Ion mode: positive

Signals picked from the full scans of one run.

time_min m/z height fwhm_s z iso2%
16.45 560.483 3.8e1 11 - -
16.45 532.457 2.4e1 5 - -
16.45 507.432 2.3e1 2 - -
16.45 506.427 1.8e1 5 - -
16.46 749.487 5.2e1 4 - -
16.46 524.477 4.7e1 4 - -
16.46 615.097 3.1e1 6 - -
16.46 569.541 2.7e1 3 - -
16.46 603.519 2.4e1 8 - -
16.46 471.315 2.4e1 8 - -
16.46 612.142 8.0e1 11 1 -
16.46 622.579 6.0e1 3 - -
16.46 550.485 5.0e1 4 - -
16.46 650.608 4.2e1 12 - -
16.46 593.549 3.4e1 7 - -
16.46 678.641 3.3e1 3 - -
16.46 666.626 2.8e1 6 - -
16.46 498.460 2.6e1 4 - -
16.46 100.514 2.1e1 10 - -
16.46 519.425 1.6e1 5 - -
16.46 667.619 1.4e1 4 - -
16.47 606.239 7.5e1 3 - -
16.47 648.602 5.1e1 8 - -
16.47 815.455 2.2e1 4 - -
16.47 689.625 1.8e1 5 - -
16.47 533.449 1.6e1 6 - -
16.47 808.487 1.6e1 4 - -
16.48 648.590 4.3e1 6 1 -
16.48 644.569 3.7e1 5 - -
16.48 143.959 2.5e1 5 - -
16.48 556.547 2.0e1 4 - -
16.49 636.592 5.9e1 14 - -
16.49 664.618 3.2e1 6 - -
16.49 413.254 3.0e1 5 - -
16.49 619.569 2.8e1 3 - -
16.49 628.541 2.4e1 3 - -
16.49 480.430 1.8e1 5 - -
16.49 625.147 1.4e1 7 - -
16.50 638.612 3.6e1 14 - -
16.50 184.988 2.4e1 5 - -
16.50 614.131 1.7e1 5 - -
16.50 706.691 1.6e1 3 - -
16.51 534.468 3.2e1 15 - -
16.51 549.462 2.7e1 4 - -
16.51 586.499 2.3e1 5 - -
16.51 561.477 2.2e1 3 - -
16.52 622.591 5.7e1 3 - -
16.52 662.611 4.7e1 7 - -
16.52 540.505 4.6e1 7 - -
16.52 129.992 2.8e1 8 - -
16.52 647.567 2.2e1 4 - -
16.52 639.175 1.9e1 4 - -
16.52 497.452 1.4e1 4 - -
16.52 618.550 6.0e1 4 - -
16.52 660.582 3.6e1 7 - -
16.52 662.417 1.8e1 5 - -
16.52 492.414 1.7e1 3 - -
16.52 663.402 1.7e1 6 - -
16.53 538.500 5.4e1 8 - -
16.53 661.448 5.3e1 5 - -
16.53 522.460 4.2e1 3 - -
16.53 579.524 3.7e1 5 - -
16.53 512.483 3.0e1 6 - -
16.53 250.175 2.2e1 4 - -
16.53 702.633 2.1e1 6 - -
16.53 542.514 1.8e1 4 - -
16.53 140.995 1.4e1 3 - -
16.54 554.523 5.0e1 9 - -
16.54 624.599 4.1e1 3 - -
16.55 618.561 5.6e1 9 - -
16.55 634.583 5.1e1 7 - -
16.55 610.586 4.9e1 7 - -
16.55 607.562 3.2e1 7 - -
16.55 642.560 2.8e1 5 - -
16.55 637.587 1.6e1 3 - -
16.56 551.495 3.3e1 4 - -
16.56 427.283 3.0e1 5 - -
16.56 612.454 2.7e1 4 - -
16.56 643.540 1.5e1 4 - -
16.56 481.417 1.5e1 5 - -
16.56 102.097 1.4e1 4 - -
16.57 582.552 5.6e1 4 - -
16.57 635.573 3.0e1 8 - -
16.57 525.477 1.7e1 4 - -
16.57 714.641 1.5e1 9 - -
16.57 158.962 3.2e1 8 - -
16.57 569.548 2.0e1 4 - -
16.58 622.581 5.8e1 10 - -
16.58 273.159 4.3e1 8 - -
16.58 536.487 3.6e1 5 - -
16.58 593.531 3.0e1 3 - -
16.58 688.611 2.6e1 7 - -
16.58 556.530 2.4e1 4 - -
16.58 645.563 2.2e1 7 - -
16.58 338.331 2.1e1 4 - -
16.58 728.657 1.6e1 6 - -
16.58 362.919 1.4e1 6 - -
16.59 524.474 3.8e1 5 - -
16.59 616.537 3.5e1 6 - -
16.59 630.545 3.2e1 5 - -
16.59 215.122 3.2e1 5 - -
16.59 614.530 2.8e1 9 - -
16.59 531.389 1.9e1 5 - -
16.59 393.271 1.5e1 4 - -
16.60 580.541 7.1e1 12 - -
16.60 564.506 6.1e1 7 - -
16.60 529.375 4.7e1 6 - -
16.60 638.603 3.4e1 3 - -
16.60 678.631 3.1e1 11 - -
16.60 182.190 2.7e1 16 - -
16.60 508.453 2.4e1 5 - -
16.60 700.620 2.4e1 4 - -
16.60 549.484 2.1e1 6 - -
16.60 686.618 1.9e1 8 - -
16.60 617.408 1.6e1 3 - -
16.60 399.288 1.5e1 5 - -
16.61 648.591 4.6e1 4 - -
16.61 664.630 3.0e1 7 - -
16.61 690.611 2.2e1 5 - -
16.61 617.553 2.2e1 4 - -
16.61 102.088 1.9e1 5 - -
16.61 575.503 1.4e1 7 - -
16.62 592.544 6.8e1 7 - -
16.62 578.537 6.0e1 4 - -
16.62 550.485 3.9e1 5 - -
16.62 226.951 3.9e1 8 - -
16.62 676.620 3.6e1 6 - -
16.63 562.493 4.6e1 5 - -
16.63 540.510 3.9e1 5 - -
16.63 644.556 3.8e1 14 - -
16.63 534.462 2.0e1 3 - -
16.64 510.470 3.5e1 6 - -
16.64 569.533 3.3e1 3 - -
16.65 566.524 6.2e1 9 1 -
16.65 429.231 3.0e1 3 - -
16.65 560.472 2.2e1 3 - -
16.65 539.509 2.0e1 4 - -
16.65 457.305 1.5e1 4 - -
16.66 167.033 4.9e1 4 - -
16.66 536.481 4.3e1 3 - -
16.66 605.539 2.9e1 13 - -
16.66 551.494 2.5e1 5 - -
16.66 649.590 2.4e1 6 - -
16.66 589.514 1.8e1 6 - -
16.67 533.444 1.6e1 6 - -
16.68 371.293 4.4e1 4 - -
16.68 626.622 1.7e1 5 - -
16.68 507.323 1.6e1 4 - -
16.68 595.550 4.4e1 6 - -
16.68 644.568 3.7e1 9 - -
16.68 526.497 3.2e1 5 - -
16.68 703.644 1.5e1 3 - -
16.69 158.963 2.8e1 2 - -
16.69 515.321 1.7e1 6 - -
16.69 682.598 1.7e1 5 - -
16.69 103.961 1.6e1 12 - -
16.70 536.491 4.4e1 3 - -
16.70 569.548 2.9e1 3 - -
16.70 603.511 1.8e1 7 - -
16.70 698.635 1.6e1 4 - -
16.71 660.583 4.3e1 4 - -
16.71 610.590 3.6e1 6 - -
16.72 594.553 6.2e1 13 - -
16.72 577.503 2.6e1 9 - -
16.72 690.628 2.6e1 7 - -
16.72 702.631 2.2e1 5 - -
16.73 608.569 5.7e1 5 - -
16.73 265.955 5.2e1 17 - -
16.73 638.602 3.8e1 4 - -
16.73 129.991 3.5e1 14 - -
16.73 635.572 3.3e1 3 - -
16.73 656.563 2.1e1 10 - -
16.73 685.596 1.4e1 5 - -
16.74 562.502 3.9e1 5 - -
16.74 637.601 2.4e1 3 - -
16.74 544.431 2.0e1 3 - -
16.74 523.475 1.9e1 5 - -
16.74 469.901 1.9e1 9 - -
16.74 592.538 6.1e1 10 - -
16.74 646.578 5.7e1 13 - -
16.74 618.553 5.1e1 3 - -
16.74 590.533 3.9e1 6 - -
16.74 665.630 1.8e1 9 - -
16.75 606.558 6.5e1 5 - -
16.75 634.570 4.9e1 5 - -
16.75 553.521 2.8e1 11 - -
16.75 146.984 2.8e1 3 - -
16.75 940.515 2.5e1 3 - -
16.75 572.477 2.3e1 6 - -
16.75 525.493 1.7e1 6 - -
16.76 620.569 6.4e1 30 - -
16.76 596.562 5.2e1 17 - -
16.77 576.506 5.3e1 17 - -
16.77 229.139 3.9e1 6 - -
16.77 644.576 3.3e1 4 - -
16.77 661.590 2.2e1 5 - -
16.77 545.439 1.7e1 4 - -
16.78 551.145 7.3e1 6 - -
16.78 538.498 5.6e1 16 - -
16.78 564.154 5.1e1 5 - -
16.78 676.616 3.4e1 6 - -
16.78 158.967 3.2e1 6 - -
16.78 215.120 3.2e1 16 - -
16.78 561.488 2.3e1 3 - -
16.78 557.444 1.7e1 4 - -
16.79 557.069 5.1e1 4 - -
16.79 536.483 4.0e1 6 - -
16.79 565.161 3.9e1 6 - -
16.79 526.505 3.4e1 3 - -
16.79 580.156 2.6e1 5 - -
16.79 591.523 2.5e1 4 - -
16.79 544.457 2.4e1 4 - -
16.79 575.478 2.3e1 7 - -
16.79 651.622 1.9e1 4 - -
16.79 414.252 6.4e1 9 - -
16.79 580.533 5.8e1 5 - -
16.79 636.590 5.3e1 5 - -
16.79 560.487 2.8e1 3 - -
16.79 553.137 2.6e1 4 - -
16.79 530.441 1.8e1 4 - -
16.79 546.095 1.6e1 4 - -
16.79 250.171 1.4e1 6 - -
16.80 594.547 6.5e1 4 - -
16.80 393.284 5.8e1 7 - -
16.80 630.545 5.1e1 6 - -
16.80 593.541 4.7e1 6 - -
16.80 535.473 3.5e1 5 - -
16.80 503.077 3.2e1 5 - -
16.80 392.281 2.0e1 5 - -
16.80 663.392 1.7e1 5 - -
16.80 102.100 1.4e1 4 - -
16.81 578.527 6.6e1 20 - -
16.81 620.560 6.1e1 5 - -
16.81 602.520 3.6e1 15 - -
16.81 597.582 2.3e1 3 - -
16.81 531.433 2.1e1 10 - -
16.81 506.445 2.0e1 8 - -
16.81 583.573 1.6e1 5 - -
16.82 634.583 6.5e1 18 - -
16.82 550.494 5.4e1 19 - -
16.82 624.599 5.0e1 14 - -
16.82 562.488 3.8e1 6 - -
16.82 822.475 1.9e1 4 - -
16.82 631.558 1.8e1 9 - -
16.83 592.546 6.9e1 9 - -
16.83 441.286 4.5e1 15 - -
16.83 510.465 3.1e1 13 - -
16.83 570.564 2.4e1 6 - -
16.83 656.553 2.2e1 3 - -
16.84 562.495 5.5e1 7 - -
16.84 672.584 3.5e1 14 - -
16.84 647.566 3.3e1 5 - -
16.84 572.466 2.6e1 3 - -
16.85 650.601 5.2e1 7 - -
16.85 548.481 4.0e1 9 - -
16.85 588.508 3.6e1 16 - -
16.85 146.980 2.7e1 6 - -
16.85 512.478 2.5e1 4 - -
16.85 718.674 1.9e1 4 - -
16.85 716.634 1.7e1 6 - -
16.85 566.518 6.3e1 5 - -
16.85 595.551 5.5e1 8 - -
16.85 636.585 5.0e1 5 - -
16.85 660.595 4.3e1 9 - -
16.85 511.476 1.7e1 5 - -
16.86 594.555 6.4e1 8 - -
16.86 638.597 5.0e1 4 - -
16.86 692.657 2.9e1 7 - -
16.86 611.596 2.0e1 8 - -
16.87 610.568 4.6e1 4 - -
16.87 609.583 3.8e1 3 - -
16.87 522.471 3.4e1 7 - -
16.87 520.447 2.8e1 14 - -
16.87 570.548 2.3e1 7 - -
16.87 355.256 1.4e1 5 - -
16.88 658.581 3.7e1 6 - -
16.88 621.397 3.2e1 6 - -
16.88 553.512 3.1e1 8 - -
16.88 492.418 2.0e1 5 - -
16.88 673.601 1.4e1 3 - -
16.89 608.569 7.0e1 7 - -
16.89 662.602 4.4e1 18 - -
16.89 524.475 4.2e1 7 - -
16.89 678.645 3.6e1 11 - -
16.89 700.617 2.5e1 7 - -
16.89 702.647 2.4e1 5 - -
16.90 265.954 5.2e1 7 - -
16.90 648.594 5.1e1 9 - -
16.90 536.480 4.5e1 6 - -
16.90 664.611 3.5e1 7 - -
16.90 628.540 2.7e1 13 - -
16.90 442.271 1.5e1 4 - -
16.90 552.512 5.9e1 14 - -
16.90 273.163 4.6e1 4 - -
16.90 565.512 3.4e1 7 - -
16.90 591.529 2.7e1 4 - -
16.90 656.575 2.5e1 5 - -
16.90 599.502 2.0e1 5 - -
16.91 630.557 4.2e1 4 - -
16.91 658.569 3.0e1 4 - -
16.91 129.991 2.9e1 5 - -
16.91 567.538 2.7e1 4 - -
16.91 103.963 1.8e1 5 - -
16.92 580.543 6.7e1 9 1 -
16.92 564.509 5.6e1 20 - -
16.92 644.554 4.4e1 4 - -
16.92 662.610 4.4e1 10 - -
16.92 607.559 4.0e1 7 - -
16.92 674.603 3.7e1 13 - -
16.92 229.131 3.1e1 6 - -
16.92 597.559 2.8e1 6 - -
16.92 668.583 1.5e1 4 - -
16.93 158.964 3.3e1 10 - -
16.93 547.459 3.1e1 11 - -
16.93 563.502 2.9e1 4 - -
16.93 631.544 2.7e1 3 - -
16.93 605.547 2.3e1 3 - -
16.93 399.288 2.3e1 5 - -
16.93 615.513 1.4e1 4 - -
16.94 273.157 4.3e1 3 - -
16.94 534.472 3.9e1 4 - -
16.94 574.490 3.3e1 9 - -
16.94 617.537 1.9e1 5 - -
16.95 618.545 6.7e1 11 - -
16.95 554.523 5.1e1 5 - -
16.95 769.423 3.3e1 4 - -
16.95 659.573 2.5e1 3 - -
16.95 182.185 2.4e1 5 - -
16.95 663.613 2.2e1 5 - -
16.96 549.472 2.7e1 7 - -
16.96 973.454 2.3e1 4 - -
16.96 714.622 1.7e1 3 - -
16.96 1028.481 5.8e1 3 - -
16.96 621.378 4.1e1 3 - -
16.96 102.093 1.9e1 5 - -
16.96 892.404 1.5e1 3 - -
16.96 149.028 1.4e1 4 - -
16.97 568.534 4.3e1 5 - -
16.97 278.200 2.1e1 3 - -
16.97 645.561 2.0e1 4 - -
16.97 619.415 1.7e1 3 - -
16.97 521.445 1.6e1 4 - -
16.97 575.499 1.6e1 4 - -
16.98 620.561 5.2e1 3 - -
16.98 573.463 1.8e1 4 - -
16.98 1272.789 1.5e1 3 - -
16.99 284.174 5.4e1 4 - -
16.99 961.076 1.4e1 5 - -
17.00 1275.804 8.2e1 4 1 -
17.00 975.484 6.5e1 4 - -
17.00 268.255 5.1e1 4 - -
17.00 282.271 4.8e1 5 - -
17.00 242.203 2.2e1 3 - -
17.00 471.315 1.9e1 4 - -
17.01 376.305 6.7e1 5 - -
17.01 649.602 5.6e1 4 - -
17.01 392.292 4.8e1 4 - -
17.01 175.146 2.8e1 3 - -
17.01 1895.974 7.0e1 4 1 -
17.01 211.166 4.0e1 3 - -
17.01 821.477 2.6e1 8 - -
17.02 593.374 4.7e1 5 - -
17.02 1897.996 4.3e1 3 - -
17.02 554.533 3.6e1 4 - -
17.02 995.423 3.1e1 3 - -
17.02 1127.389 3.1e1 6 - -
17.02 684.586 1.9e1 6 - -
17.03 650.612 6.9e1 3 - -
17.03 975.468 6.8e1 8 - -
17.03 915.381 6.5e1 11 - -
17.03 967.482 4.5e1 4 - -
17.03 658.573 4.3e1 4 1 -
17.03 1024.583 4.1e1 5 - -
17.03 688.619 3.6e1 7 - -
17.03 656.576 3.4e1 6 - -
17.03 391.265 2.8e1 10 - -
17.03 1025.545 2.6e1 5 - -
17.03 519.414 1.9e1 4 - -
17.04 182.195 4.3e1 3 - -
17.04 229.134 3.5e1 3 - -
17.04 628.533 3.2e1 5 - -
17.04 1002.436 2.7e1 3 - -
17.05 1066.484 8.0e1 7 - -
17.05 636.603 7.1e1 14 - -
17.05 552.514 6.3e1 6 - -
17.05 524.490 4.3e1 6 - -
17.05 672.592 4.3e1 7 - -
17.05 690.625 3.6e1 3 - -
17.05 889.449 3.1e1 5 - -
17.05 609.578 3.0e1 4 - -
17.05 619.397 2.7e1 5 - -
17.05 1096.476 2.3e1 6 - -
17.05 589.499 2.3e1 3 - -
17.05 639.606 1.9e1 5 - -
17.05 603.362 1.8e1 5 - -
17.05 521.455 1.6e1 5 - -
17.06 622.576 8.3e1 6 - -
17.06 915.392 6.5e1 4 1 -
17.06 928.485 6.5e1 8 - -
17.06 662.604 6.2e1 15 - -
